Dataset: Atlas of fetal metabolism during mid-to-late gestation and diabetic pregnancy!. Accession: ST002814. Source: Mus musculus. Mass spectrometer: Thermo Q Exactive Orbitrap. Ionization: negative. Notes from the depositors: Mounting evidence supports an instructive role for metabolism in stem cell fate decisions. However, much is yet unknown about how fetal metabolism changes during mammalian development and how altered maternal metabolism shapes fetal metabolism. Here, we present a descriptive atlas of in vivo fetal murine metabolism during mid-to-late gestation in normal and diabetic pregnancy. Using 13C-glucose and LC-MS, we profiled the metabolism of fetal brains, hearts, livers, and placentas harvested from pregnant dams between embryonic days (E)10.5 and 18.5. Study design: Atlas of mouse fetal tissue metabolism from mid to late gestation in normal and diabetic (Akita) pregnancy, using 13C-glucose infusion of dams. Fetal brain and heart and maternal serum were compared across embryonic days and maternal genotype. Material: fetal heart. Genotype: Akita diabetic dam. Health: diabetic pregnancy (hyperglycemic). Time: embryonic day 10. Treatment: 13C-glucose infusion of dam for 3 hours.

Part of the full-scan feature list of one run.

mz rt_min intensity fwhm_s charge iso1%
307.995 22.90 2.2e4 149 - -
314.885 22.90 2.2e4 26 - -
305.215 22.90 2.0e4 17 - -
185.027 22.90 2.0e4 59 - -
354.877 22.90 2.0e4 26 - -
316.907 22.90 1.8e4 13 - -
253.144 22.90 1.6e4 34 - -
276.196 22.90 1.6e4 13 - -
319.230 22.90 1.4e4 17 - -
409.165 22.90 1.4e4 17 - -
235.133 22.90 1.3e4 17 - -
182.938 22.95 8.4e4 13 - -
490.873 22.95 7.9e4 17 - -
189.130 22.95 6.9e4 17 - -
172.957 22.95 6.6e4 59 - -
492.870 22.95 6.1e4 17 - -
226.180 22.95 5.2e4 27 1 20
494.867 22.95 3.0e4 13 - -
318.904 22.95 2.1e4 20 - -
236.165 22.95 1.9e4 20 - -
207.011 22.95 1.9e4 26 - -
376.859 22.95 1.6e4 44 - -
195.102 22.95 1.4e4 27 - -
148.951 22.95 1.3e4 17 - -
406.901 22.95 1.3e4 27 - -
235.181 23.01 1.2e5 20 1 14
336.326 23.01 7.1e4 24 1 23
248.972 23.01 3.4e4 16 - -
160.075 23.01 3.2e4 17 - -
105.934 23.01 2.9e4 40 - -
184.951 23.01 2.2e4 64 - -
158.910 23.01 2.2e4 24 - -
133.064 23.01 2.2e4 23 - -
160.910 23.01 2.1e4 24 - -
247.181 23.01 1.9e4 17 - -
278.187 23.01 1.9e4 17 - -
329.287 23.01 1.5e4 20 - -
114.935 23.06 7.3e4 24 - -
182.930 23.06 4.1e4 69 - -
182.899 23.06 3.9e4 24 - -
123.901 23.06 3.7e4 45 - -
184.937 23.06 3.7e4 30 - -
167.118 23.06 3.2e4 27 - -
163.111 23.12 2.7e4 14 - -
461.964 23.12 1.4e4 56 - -
183.080 23.12 1.3e4 14 - -
75.007 23.17 4.6e5 277 - -
400.867 23.17 6.1e4 28 - -
312.914 23.17 5.0e4 35 - -
193.097 23.17 1.4e4 17 - -
611.954 23.17 1.3e4 32 - -
294.903 23.24 1.3e5 39 - -
334.895 23.24 9.6e4 35 - -
350.869 23.24 3.2e4 35 - -
416.841 23.24 2.6e4 24 - -
120.044 23.24 2.5e4 35 - -
101.979 23.24 1.9e4 35 - -
440.859 23.24 1.8e4 21 - -
146.965 23.24 1.6e4 28 - -
277.924 23.24 1.5e4 39 - -
370.872 23.24 1.5e4 51 - -
237.931 23.24 1.4e4 32 - -
527.971 23.24 1.2e4 36 - -
182.990 23.29 8.5e4 58 - -
182.930 23.29 5.2e4 55 - -
184.990 23.29 2.8e4 21 - -
166.046 23.29 2.0e4 67 - -
182.942 23.35 1.6e4 109 - -
128.995 23.42 3.4e5 18 - -
118.008 23.42 1.2e4 235 - -
290.902 23.48 2.4e4 104 - -
330.894 23.54 1.2e4 101 - -
182.946 23.60 2.9e4 156 - -
166.065 23.60 1.8e4 254 - -
226.925 23.60 1.1e4 147 - -
114.935 23.66 5.9e4 102 - -
182.896 23.66 5.6e4 26 - -
184.953 23.66 2.1e4 62 - -
167.052 23.66 2.1e4 64 - -
184.894 23.66 1.8e4 75 - -
165.996 23.66 1.3e4 75 - -
166.021 23.72 1.2e4 79 - -
184.937 23.78 5.3e4 140 - -
224.929 23.78 2.7e4 147 - -
186.932 23.78 2.2e4 147 - -
162.892 23.78 1.5e4 97 - -
139.937 23.85 3.8e4 126 - -
182.979 23.90 2.8e4 98 - -
116.933 23.96 3.1e4 125 - -
182.937 24.03 8.0e4 29 - -
182.992 24.03 6.8e4 32 - -
75.007 24.08 4.6e5 58 - -
166.078 24.08 2.4e4 40 - -
166.031 24.08 2.2e4 54 - -
109.940 24.21 1.2e4 123 - -
106.040 24.26 1.6e5 29 - -
298.913 24.26 1.5e4 174 - -
166.046 24.32 2.2e4 72 - -
181.086 24.38 1.2e4 137 - -
248.581 24.44 1.1e4 212 - -
288.121 24.50 1.2e4 114 - -
77.013 24.57 1.8e4 154 - -
227.164 24.57 1.1e4 140 - -
95.012 24.62 1.1e4 433 - -
75.007 24.68 4.9e5 14 - -
128.995 24.80 3.6e5 125 - -
184.986 24.80 3.5e4 71 - -
94.992 24.80 3.4e4 53 - -
167.052 24.92 2.3e4 89 - -
244.985 24.98 1.2e4 39 - -
166.060 25.22 2.4e4 225 - -
75.007 25.34 4.7e5 39 - -
182.935 25.40 1.0e5 113 - -
184.931 25.40 3.1e4 60 - -
184.892 25.40 1.6e4 64 - -
183.028 25.45 5.3e4 18 - -
313.014 25.45 1.2e4 99 - -
75.007 25.51 4.8e5 24 - -
184.948 25.57 1.2e4 35 - -
182.991 25.63 9.8e4 146 - -
183.030 25.69 5.4e4 24 - -
182.982 25.69 2.8e4 24 - -
166.065 25.69 2.0e4 56 - -
74.023 25.69 1.2e4 202 - -
182.899 25.74 4.6e4 21 - -
184.893 25.74 1.9e4 52 - -
184.989 25.80 3.5e4 105 - -
146.925 25.86 2.1e4 28 - -
105.934 25.86 1.9e4 24 - -
166.068 25.86 1.2e4 100 - -
128.995 25.92 3.7e5 21 - -
182.896 25.92 5.8e4 94 - -
128.995 26.15 3.8e5 31 - -
166.076 26.15 3.1e4 28 - -
167.052 26.15 2.3e4 31 - -
182.937 26.32 1.0e5 24 - -
183.028 26.38 6.0e4 28 - -
182.980 26.38 3.5e4 24 - -
184.951 26.38 2.8e4 223 - -
167.052 26.38 2.5e4 14 - -
75.007 26.44 4.6e5 62 - -
182.946 26.50 3.3e4 79 - -
182.899 26.50 3.2e4 28 - -
166.065 26.55 1.7e4 34 - -
167.052 26.67 2.7e4 17 - -
184.930 26.72 1.9e4 55 - -
184.987 26.78 3.5e4 24 - -
166.076 26.78 3.3e4 58 - -
184.988 26.95 3.2e4 14 - -
83.024 26.95 1.7e4 17 - -
167.052 27.07 2.4e4 27 - -
79.956 27.12 3.7e4 291 - -
166.065 27.18 1.9e4 34 - -
349.992 27.18 1.2e4 131 - -
167.052 27.29 2.7e4 24 - -
184.951 27.29 2.6e4 65 - -
183.028 27.69 5.6e4 17 - -
182.900 27.69 2.3e4 24 - -
